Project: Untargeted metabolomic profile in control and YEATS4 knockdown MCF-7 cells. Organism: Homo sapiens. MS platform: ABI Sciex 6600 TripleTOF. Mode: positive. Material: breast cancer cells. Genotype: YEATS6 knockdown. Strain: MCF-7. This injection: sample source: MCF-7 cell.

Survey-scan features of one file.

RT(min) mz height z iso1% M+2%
0.32 136.066 4.1e4 - - -
0.40 383.382 2.4e4 - - -
0.41 431.153 3.6e4 1 24 -
0.43 504.392 1.8e4 1 27 -
0.44 383.145 2.3e4 1 21 -
0.46 656.410 7.6e4 - - -
0.46 672.435 3.4e4 - - -
0.47 307.199 1.6e4 - - -
0.52 136.066 2.5e4 - - -
0.53 376.276 1.4e6 1 23 3
0.53 393.303 1.3e6 - - -
0.53 228.205 2.1e5 - - -
0.53 226.189 1.8e5 - - -
0.53 244.200 1.2e5 - - -
0.53 656.347 7.1e4 - - -
0.53 209.161 3.7e4 - - -
0.53 211.176 3.2e4 - - -
0.53 208.177 2.9e4 - - -
0.53 599.276 2.4e4 - - -
0.53 395.308 2.4e4 - - -
0.53 677.325 1.8e4 - - -
0.53 175.154 1.7e4 - - -
0.54 282.292 2.1e6 - - -
0.54 485.311 3.1e5 - - -
0.54 280.274 2.3e5 - - -
0.54 401.358 8.7e4 1 32 -
0.54 310.323 8.6e4 - - -
0.54 286.286 4.6e4 - - -
0.54 352.335 4.0e4 - - -
0.54 263.247 3.3e4 - - -
0.54 354.348 3.2e4 - - -
0.56 458.367 7.2e4 1 29 -
0.56 109.104 2.2e4 - - -
0.56 602.205 2.0e4 - - -
0.56 155.112 1.8e4 - - -
0.57 429.244 5.1e4 - - -
0.57 336.340 4.9e4 1 20 -
0.57 326.319 3.3e4 - - -
0.57 296.271 2.5e4 - - -
0.57 298.284 2.2e4 - - -
0.58 846.480 5.0e5 1 47 12
0.58 502.394 8.6e4 1 30 -
0.58 460.288 2.5e4 1 21 -
0.59 415.230 2.0e7 1 23 3
0.59 432.256 3.4e6 1 22 3
0.59 119.089 7.3e5 1 7 -
0.59 281.148 2.8e5 1 18 3
0.59 437.210 2.4e5 1 26 -
0.59 397.217 1.5e5 1 30 5
0.59 295.128 1.5e5 1 22 -
0.59 135.084 1.3e5 - - -
0.59 413.212 1.1e5 1 34 -
0.59 453.186 8.1e4 1 25 11
0.59 272.269 5.2e4 1 27 -
0.59 550.287 3.4e4 1 24 9
0.59 413.958 3.0e4 - - -
0.59 147.069 3.0e4 1 12 -
0.59 133.069 2.5e4 1 11 -
0.59 277.117 2.5e4 1 16 -
0.59 531.296 2.5e4 - - -
0.59 516.315 2.2e4 - - -
0.59 107.089 2.0e4 - - -
0.59 127.042 1.9e4 - - -
0.60 594.331 7.2e4 - - -
0.60 404.224 3.2e4 - - -
0.60 889.539 3.2e4 1 57 26
0.61 546.421 1.1e5 1 19 -
0.61 867.555 5.5e4 1 57 29
0.61 884.582 4.7e4 1 63 19
0.61 146.123 3.1e4 - - -
0.61 171.155 2.9e4 - - -
0.62 578.300 1.0e5 - - -
0.62 164.078 2.8e4 1 9 -
0.62 389.320 1.8e4 - - -
0.63 385.290 9.5e5 1 24 -
0.63 387.304 7.7e4 1 23 -
0.63 821.568 5.2e4 1 49 -
0.63 361.288 3.7e4 1 24 -
0.63 838.598 3.6e4 - - -
0.63 849.543 3.4e4 1 50 30
0.63 843.548 2.4e4 1 50 -
0.64 339.304 5.6e5 1 19 2
0.64 337.288 7.2e4 1 22 -
0.64 591.454 4.1e4 1 19 -
0.64 363.303 3.7e4 1 24 -
0.64 803.556 2.5e4 1 54 20
0.64 793.534 1.9e4 1 50 -
0.64 325.286 1.8e4 1 30 -
0.65 311.271 1.9e5 1 21 -
0.65 313.284 3.5e4 1 23 -
0.65 155.111 2.3e4 - - -
0.65 172.139 2.3e4 - - -
0.65 109.104 1.7e4 - - -
0.65 285.254 1.6e4 - - -
0.66 316.335 8.3e5 1 17 2
0.66 634.480 8.4e4 - - -
0.66 80.051 5.2e4 - - -
0.67 330.313 4.7e4 - - -
0.67 74.062 1.8e4 - - -
0.67 558.458 1.7e4 - - -
0.69 288.302 5.2e6 1 14 1
0.70 340.298 8.4e4 - - -
0.70 216.203 4.9e4 - - -
0.70 431.224 4.2e4 - - -
0.70 678.507 4.0e4 - - -
0.70 130.069 2.2e4 - - -
0.70 338.282 2.1e4 - - -
0.70 332.329 2.0e4 - - -
0.71 136.066 4.0e4 1 7 -
0.71 149.028 3.4e4 - - -
0.71 297.144 2.4e4 1 22 -
0.71 448.251 1.9e4 - - -
0.72 312.267 6.7e4 - - -
0.72 722.535 3.8e4 - - -
0.72 649.546 1.9e4 1 43 -
0.73 506.297 1.3e5 - - -
0.73 489.269 1.0e5 - - -
0.73 603.561 8.0e4 - - -
0.73 356.081 3.4e4 - - -
0.73 196.104 3.0e4 - - -
0.73 625.546 2.8e4 1 41 22
0.73 623.530 2.0e4 1 36 -
0.73 599.528 1.7e4 1 42 -
0.74 577.543 2.3e5 1 35 7
0.74 575.528 1.6e5 1 35 -
0.74 549.511 8.2e4 1 31 -
0.74 547.495 6.1e4 1 34 -
0.74 573.510 1.7e4 - - -
0.76 521.476 2.5e4 - - -
0.77 114.095 5.2e4 - - -
0.77 526.387 3.3e4 - - -
0.78 304.296 4.5e4 1 24 -
0.78 332.329 2.4e4 1 22 -
0.80 274.286 3.2e7 1 7 1
0.80 288.302 7.0e5 1 15 -
0.80 808.620 5.3e5 1 43 19
0.80 806.605 3.5e5 1 42 -
0.80 832.621 2.0e5 1 52 -
0.80 836.650 7.0e4 1 45 18
0.80 862.671 6.5e4 1 58 -
0.80 390.374 5.7e4 - - -
0.80 766.572 5.4e4 1 52 -
0.80 764.555 3.8e4 1 60 -
0.80 830.605 3.1e4 1 56 -
0.80 860.652 2.8e4 1 60 -
0.80 856.619 1.6e4 - - -
0.81 318.313 1.6e6 1 20 2
0.81 782.604 3.7e5 1 40 -
0.81 780.588 3.3e5 1 49 -
0.81 834.637 1.3e5 1 63 -
0.81 804.590 1.2e5 1 54 -
0.81 778.571 9.6e4 1 48 -
0.81 256.273 4.9e4 1 17 -
0.81 738.538 3.4e4 1 46 -
0.81 768.583 2.9e4 1 52 -
0.81 792.589 2.4e4 1 46 -
0.81 740.551 1.7e4 1 51 -
0.81 796.619 1.6e4 - - -
0.81 736.522 1.6e4 1 49 -
0.82 786.636 3.3e5 1 40 13
0.82 784.620 2.4e5 1 36 -
0.82 362.342 2.0e5 1 23 5
0.82 754.572 9.9e4 1 47 -
0.82 772.619 6.0e4 1 48 -
0.82 752.554 3.0e4 1 44 -
0.82 770.602 2.2e4 1 41 -
0.83 758.604 1.3e6 1 42 24
0.83 246.252 4.7e5 1 13 2
0.83 756.586 1.5e5 1 44 -
0.83 744.585 6.8e4 1 40 -
0.83 747.607 3.8e4 1 28 10
0.84 291.283 2.3e4 1 14 -
0.85 290.281 1.6e5 1 16 2
0.86 165.081 7.0e4 1 7 2
0.86 135.084 4.1e4 - - -
0.86 334.308 1.8e4 1 27 -
0.87 299.161 6.9e4 1 17 4
0.87 321.143 2.2e4 1 13 -
0.88 123.060 2.8e6 1 5 -
0.88 537.282 2.2e4 1 29 7
0.89 80.052 8.9e4 1 6 -
0.89 406.369 3.4e4 1 29 -
0.89 78.036 2.6e4 - - -
0.95 218.220 1.1e5 1 16 1
0.95 300.301 1.8e4 1 21 -
0.96 282.290 2.0e4 1 25 -
0.97 262.248 5.8e4 1 18 2
1.06 302.317 2.0e4 1 20 -
1.08 288.301 2.7e4 1 18 -
1.11 274.286 1.4e6 1 14 1
1.16 318.313 7.7e4 1 19 3
1.19 130.090 3.0e4 1 9 -
1.20 246.252 5.2e4 1 17 1
1.32 165.081 2.3e4 1 8 2
1.32 299.161 1.8e4 1 17 -
1.34 218.220 3.0e4 1 15 2
1.44 298.109 1.5e5 1 12 4
1.45 832.623 6.3e4 1 52 -
1.48 809.626 9.4e4 - - -
1.48 862.670 2.4e4 1 49 21
